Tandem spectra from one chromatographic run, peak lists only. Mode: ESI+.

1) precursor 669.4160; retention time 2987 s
BEGIN PEAKS
195.0816 <2>
250.1739 <6>
264.0852 <3>
265.1944 <3>
273.9322 <4>
301.0840 <3>
311.3236 <5>
368.3358 <2>
445.9427 <2>
475.3993 <9>
488.6842 <7>
489.5686 <16>
490.4904 <3>
491.7164 <5>
496.6017 <2>
507.6556 <11>
534.6775 <2>
541.5540 <3>
545.5728 <4>
593.5393 <10>
598.9534 <3>
609.6376 <6>
610.7848 <7>
611.5193 <100>
624.4756 <2>
633.7687 <5>
651.6156 <31>
652.6514 <2>
END PEAKS

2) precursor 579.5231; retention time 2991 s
BEGIN PEAKS
121.0479 <5>
123.0415 <9>
124.0574 <5>
135.0748 <13>
136.0263 <6>
137.0448 <13>
138.0753 <5>
149.1528 <11>
150.0629 <5>
151.1084 <11>
152.1134 <5>
163.0993 <8>
165.1091 <11>
166.1840 <5>
177.1032 <4>
220.1713 <4>
221.2093 <6>
222.2021 <6>
237.1895 <7>
238.2415 <10>
239.2239 <50>
240.2215 <45>
241.2446 <4>
247.2618 <23>
248.2439 <20>
265.2525 <100>
266.2577 <98>
267.2797 <13>
304.3065 <6>
321.3195 <28>
322.3132 <38>
323.3247 <11>
504.5985 <32>
505.5926 <8>
522.5776 <5>
561.6244 <7>
END PEAKS

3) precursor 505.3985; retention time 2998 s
BEGIN PEAKS
151.1372 <3>
205.1259 <3>
211.1853 <3>
235.0139 <4>
248.1581 <4>
266.2373 <4>
283.2326 <4>
287.0925 <3>
299.2440 <4>
315.6624 <3>
361.3802 <3>
375.3491 <6>
393.4839 <3>
416.4174 <3>
417.3477 <6>
423.2966 <4>
427.4433 <3>
433.3203 <5>
445.4829 <9>
446.3484 <4>
447.5000 <5>
448.4388 <6>
449.3309 <6>
459.4624 <7>
461.4064 <4>
463.4721 <9>
469.5173 <5>
470.4351 <5>
473.5358 <3>
475.5309 <4>
486.5736 <11>
487.4615 <100>
488.3124 <33>
489.0520 <3>
497.0237 <12>
497.7522 <3>
END PEAKS

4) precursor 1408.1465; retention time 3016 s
BEGIN PEAKS
685.7216 <3>
686.7327 <3>
703.1668 <5>
703.8008 <87>
704.7072 <100>
705.6708 <24>
717.7424 <3>
718.7334 <4>
886.7678 <50>
887.7334 <73>
888.7017 <23>
END PEAKS

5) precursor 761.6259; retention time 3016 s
BEGIN PEAKS
184.0473 <100>
185.0712 <14>
300.1142 <2>
489.4520 <2>
504.3214 <4>
512.4380 <2>
523.4082 <5>
575.6036 <3>
576.5994 <25>
620.6610 <7>
645.6309 <2>
660.4514 <3>
663.4833 <7>
702.6144 <8>
703.7363 <22>
743.6608 <7>
744.7106 <5>
END PEAKS

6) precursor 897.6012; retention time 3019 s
BEGIN PEAKS
239.0952 <5>
309.3505 <7>
365.3597 <6>
427.3179 <4>
479.4296 <5>
498.4945 <4>
559.1145 <9>
564.8461 <4>
582.5911 <7>
626.8389 <4>
627.5463 <5>
637.4821 <24>
638.5862 <7>
703.6022 <100>
704.8685 <5>
711.6708 <3>
712.7117 <8>
713.6033 <5>
738.7603 <6>
741.8284 <3>
765.6462 <8>
771.3527 <4>
788.6725 <5>
799.8083 <4>
804.1725 <4>
819.4318 <4>
825.6813 <4>
828.4980 <4>
837.7345 <6>
839.7673 <10>
841.8553 <10>
852.8533 <8>
853.8353 <9>
879.2599 <29>
879.9028 <36>
880.7397 <7>
END PEAKS

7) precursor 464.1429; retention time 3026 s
BEGIN PEAKS
94.9706 <3>
110.8980 <2>
147.0655 <6>
149.0451 <23>
151.0417 <9>
167.0547 <4>
170.1399 <3>
196.0881 <3>
207.0322 <3>
223.0640 <6>
225.0605 <3>
226.0367 <3>
227.0418 <4>
294.2395 <3>
341.0186 <22>
342.0187 <18>
342.2393 <3>
343.0158 <100>
359.0291 <15>
360.0304 <15>
361.0269 <82>
384.0402 <3>
431.0872 <34>
461.7950 <3>
END PEAKS

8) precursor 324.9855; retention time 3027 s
BEGIN PEAKS
93.0648 <3>
97.1263 <4>
123.1473 <3>
125.1371 <6>
137.1643 <4>
151.1815 <8>
155.1112 <5>
165.0746 <4>
166.0915 <5>
171.0236 <4>
179.1783 <3>
187.1586 <4>
191.1721 <9>
225.1777 <4>
238.1566 <4>
246.1265 <3>
247.2825 <8>
249.1521 <3>
251.1736 <5>
264.2104 <7>
265.2101 <33>
266.0905 <11>
267.2873 <17>
268.1068 <10>
269.1262 <5>
271.3226 <14>
278.2690 <4>
282.3069 <8>
283.2966 <13>
289.2877 <23>
292.3294 <3>
295.3401 <6>
296.3032 <6>
306.3327 <27>
307.2987 <100>
309.3396 <3>
END PEAKS

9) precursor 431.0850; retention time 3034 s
BEGIN PEAKS
311.2946 <3>
320.9608 <2>
341.0558 <20>
342.0695 <27>
343.0454 <100>
359.0312 <3>
360.1173 <5>
361.0198 <19>
413.4866 <4>
END PEAKS

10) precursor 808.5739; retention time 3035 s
BEGIN PEAKS
183.9531 <100>
184.9593 <18>
185.9524 <5>
623.6456 <3>
726.6809 <12>
748.5300 <2>
749.5704 <4>
END PEAKS

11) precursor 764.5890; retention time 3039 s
BEGIN PEAKS
124.9997 <2>
184.0734 <100>
578.5230 <3>
579.5261 <15>
623.5033 <12>
666.4608 <4>
END PEAKS

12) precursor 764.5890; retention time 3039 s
BEGIN PEAKS
183.9975 <4>
577.5978 <6>
578.6405 <7>
579.6064 <35>
623.6025 <15>
706.6288 <100>
END PEAKS

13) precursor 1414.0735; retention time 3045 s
BEGIN PEAKS
706.8002 <100>
707.6029 <92>
708.5177 <22>
720.6898 <12>
721.6544 <15>
722.6108 <4>
889.6522 <4>
890.6832 <7>
891.7114 <2>
1354.0342 <4>
END PEAKS

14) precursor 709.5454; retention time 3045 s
BEGIN PEAKS
124.9999 <3>
184.0735 <100>
185.0771 <33>
186.0779 <24>
187.0813 <3>
END PEAKS

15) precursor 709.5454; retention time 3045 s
BEGIN PEAKS
184.0391 <100>
185.0104 <34>
186.0137 <17>
END PEAKS

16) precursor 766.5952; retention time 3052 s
BEGIN PEAKS
146.9820 <47>
184.0735 <100>
185.0773 <9>
186.0773 <4>
341.3052 <10>
561.4875 <25>
583.4703 <67>
625.5176 <13>
668.4622 <12>
707.4626 <33>
END PEAKS

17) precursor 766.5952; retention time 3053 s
BEGIN PEAKS
184.0078 <5>
267.2115 <2>
341.3281 <4>
581.7526 <2>
583.5839 <20>
625.6184 <28>
668.6414 <8>
706.9814 <6>
707.6063 <100>
708.6340 <84>
728.6902 <2>
748.6835 <3>
749.6930 <4>
END PEAKS

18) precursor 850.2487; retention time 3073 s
BEGIN PEAKS
90.1185 <5>
108.0272 <5>
120.9659 <36>
124.0372 <22>
165.8748 <5>
168.9993 <5>
184.0733 <45>
199.0068 <6>
222.0139 <100>
223.0187 <13>
341.3044 <25>
342.3101 <10>
367.2738 <5>
438.4800 <7>
628.5371 <17>
650.5206 <40>
651.5264 <34>
668.5205 <6>
681.3540 <6>
803.9149 <5>
END PEAKS

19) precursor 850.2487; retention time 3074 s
BEGIN PEAKS
222.0434 <2>
281.1215 <3>
341.1516 <3>
355.0896 <13>
371.1341 <4>
429.1000 <3>
445.2454 <3>
503.1487 <4>
577.2208 <2>
650.7262 <4>
651.6408 <100>
665.5972 <2>
748.6931 <5>
749.6438 <3>
752.6501 <3>
815.1893 <11>
END PEAKS

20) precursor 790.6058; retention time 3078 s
BEGIN PEAKS
184.0257 <24>
603.6746 <13>
604.6938 <20>
605.6575 <100>
606.2621 <3>
649.6669 <8>
692.5969 <9>
731.6750 <6>
732.6732 <92>
772.6902 <5>
END PEAKS

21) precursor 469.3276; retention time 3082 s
BEGIN PEAKS
104.1045 <7>
138.0191 <59>
139.0441 <10>
171.0153 <8>
184.0147 <18>
185.0147 <44>
189.1245 <10>
203.2107 <4>
217.1150 <30>
329.1190 <100>
330.2383 <5>
340.3697 <4>
400.4613 <6>
409.3806 <11>
410.3560 <5>
411.2838 <8>
413.2461 <6>
423.4952 <5>
425.3391 <5>
427.4004 <5>
432.8230 <5>
433.4370 <14>
450.3795 <53>
451.3839 <95>
452.3638 <27>
END PEAKS

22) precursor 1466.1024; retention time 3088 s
BEGIN PEAKS
732.6724 <64>
733.6362 <100>
734.6037 <60>
746.6556 <9>
747.6455 <15>
748.6075 <8>
915.7216 <3>
916.6837 <6>
917.7303 <4>
1407.1760 <5>
END PEAKS

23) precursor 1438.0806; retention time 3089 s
BEGIN PEAKS
706.5676 <93>
707.5878 <2>
720.6228 <12>
732.5879 <100>
733.6069 <3>
746.5911 <14>
889.6531 <5>
915.6178 <6>
1379.0129 <6>
END PEAKS

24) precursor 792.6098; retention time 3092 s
BEGIN PEAKS
184.0302 <15>
184.9969 <3>
401.2913 <2>
607.6951 <6>
609.6390 <6>
650.6861 <2>
651.6345 <15>
732.4913 <2>
733.6657 <38>
734.6934 <100>
774.7347 <5>
END PEAKS

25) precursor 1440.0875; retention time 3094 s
BEGIN PEAKS
706.7269 <84>
707.6882 <88>
708.6696 <18>
720.6829 <11>
721.6932 <13>
722.7400 <2>
732.7053 <85>
733.6580 <100>
734.6365 <20>
746.7100 <12>
747.6943 <15>
748.7023 <3>
889.7196 <4>
890.7344 <6>
915.7590 <4>
916.7598 <7>
1380.1271 <8>
1381.1554 <3>
END PEAKS

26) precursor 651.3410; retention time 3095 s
BEGIN PEAKS
151.0968 <2>
181.0845 <2>
277.2733 <11>
295.2848 <100>
322.0353 <57>
341.3400 <9>
371.1825 <2>
632.9597 <7>
633.7755 <22>
634.4194 <71>
END PEAKS

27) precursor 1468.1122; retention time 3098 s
BEGIN PEAKS
98.9840 <4>
124.9999 <12>
184.0734 <100>
185.0771 <22>
186.0778 <12>
END PEAKS

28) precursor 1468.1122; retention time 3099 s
BEGIN PEAKS
732.7444 <25>
733.6926 <69>
734.6783 <100>
735.6681 <67>
736.6814 <22>
746.7166 <4>
747.6934 <9>
748.7048 <15>
749.6812 <10>
750.6660 <3>
916.7640 <2>
917.7263 <5>
918.7262 <5>
1409.1360 <6>
END PEAKS

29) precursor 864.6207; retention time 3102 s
BEGIN PEAKS
540.6312 <7>
653.7485 <18>
679.6194 <18>
733.7186 <3>
763.5682 <4>
805.9049 <2>
806.6309 <100>
846.4969 <5>
END PEAKS

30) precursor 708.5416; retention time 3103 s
BEGIN PEAKS
184.0734 <100>
185.0771 <26>
186.0779 <12>
708.5410 <4>
END PEAKS

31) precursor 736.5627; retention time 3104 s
BEGIN PEAKS
125.0000 <3>
184.0734 <100>
185.0771 <39>
186.0779 <43>
187.0814 <10>
END PEAKS

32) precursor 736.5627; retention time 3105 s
BEGIN PEAKS
184.0051 <100>
184.9987 <46>
185.9918 <44>
186.9883 <13>
188.0522 <2>
677.5444 <9>
END PEAKS

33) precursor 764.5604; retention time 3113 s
BEGIN PEAKS
184.0425 <100>
480.4547 <3>
524.4350 <11>
579.6363 <11>
623.6132 <88>
666.6812 <3>
705.6122 <3>
706.6306 <5>
END PEAKS

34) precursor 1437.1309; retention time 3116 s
BEGIN PEAKS
705.6623 <58>
706.6035 <12>
719.6551 <3>
732.6450 <100>
733.5874 <12>
746.6450 <9>
915.6804 <83>
916.6667 <11>
END PEAKS

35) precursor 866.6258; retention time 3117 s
BEGIN PEAKS
522.5593 <5>
523.6832 <10>
524.6730 <18>
540.5828 <42>
541.5833 <66>
542.5804 <100>
543.3163 <2>
681.7239 <12>
702.6656 <4>
703.6016 <4>
704.6625 <18>
754.7253 <3>
765.5243 <3>
807.6711 <13>
808.7037 <15>
831.6221 <2>
848.7538 <9>
849.6439 <3>
857.3336 <3>
END PEAKS

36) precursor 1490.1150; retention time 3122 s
BEGIN PEAKS
732.6483 <87>
733.3523 <3>
746.7067 <13>
758.6693 <100>
759.3756 <2>
772.6912 <15>
915.6954 <5>
941.7064 <6>
1431.1305 <5>
END PEAKS

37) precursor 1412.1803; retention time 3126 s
BEGIN PEAKS
705.1622 <4>
705.7974 <78>
706.7321 <100>
707.7176 <23>
719.6848 <3>
720.7527 <4>
888.2034 <4>
888.8267 <32>
889.7738 <59>
890.7518 <16>
END PEAKS

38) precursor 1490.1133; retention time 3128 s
BEGIN PEAKS
732.6827 <66>
733.6716 <92>
734.6396 <46>
746.6699 <9>
747.6798 <13>
748.7498 <7>
758.6693 <62>
759.6725 <100>
760.6534 <64>
772.6554 <8>
773.6701 <14>
774.6547 <9>
915.7125 <4>
916.7262 <6>
917.7910 <4>
941.6986 <3>
942.6898 <5>
943.7411 <4>
1432.4028 <2>
1433.1604 <9>
END PEAKS

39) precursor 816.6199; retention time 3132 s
BEGIN PEAKS
183.9703 <25>
629.7068 <13>
630.6596 <17>
631.5944 <100>
632.5159 <4>
633.5749 <13>
675.6168 <3>
718.5388 <18>
756.6044 <3>
757.5396 <56>
758.6420 <42>
773.7532 <2>
798.6645 <7>
799.6959 <11>
END PEAKS

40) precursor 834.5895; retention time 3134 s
BEGIN PEAKS
183.9919 <100>
184.9933 <23>
185.9935 <8>
207.9367 <3>
627.5643 <3>
649.6355 <17>
747.5681 <7>
END PEAKS

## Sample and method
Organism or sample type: Homo sapiens
Acquired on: LTQ Orbitrap Velos
Time: 12 hours
Treatment: MERS-CoV delta16 mutant infection
Method: lipidomics, positive mode
Material: Calu-3 2B4 cells
Title: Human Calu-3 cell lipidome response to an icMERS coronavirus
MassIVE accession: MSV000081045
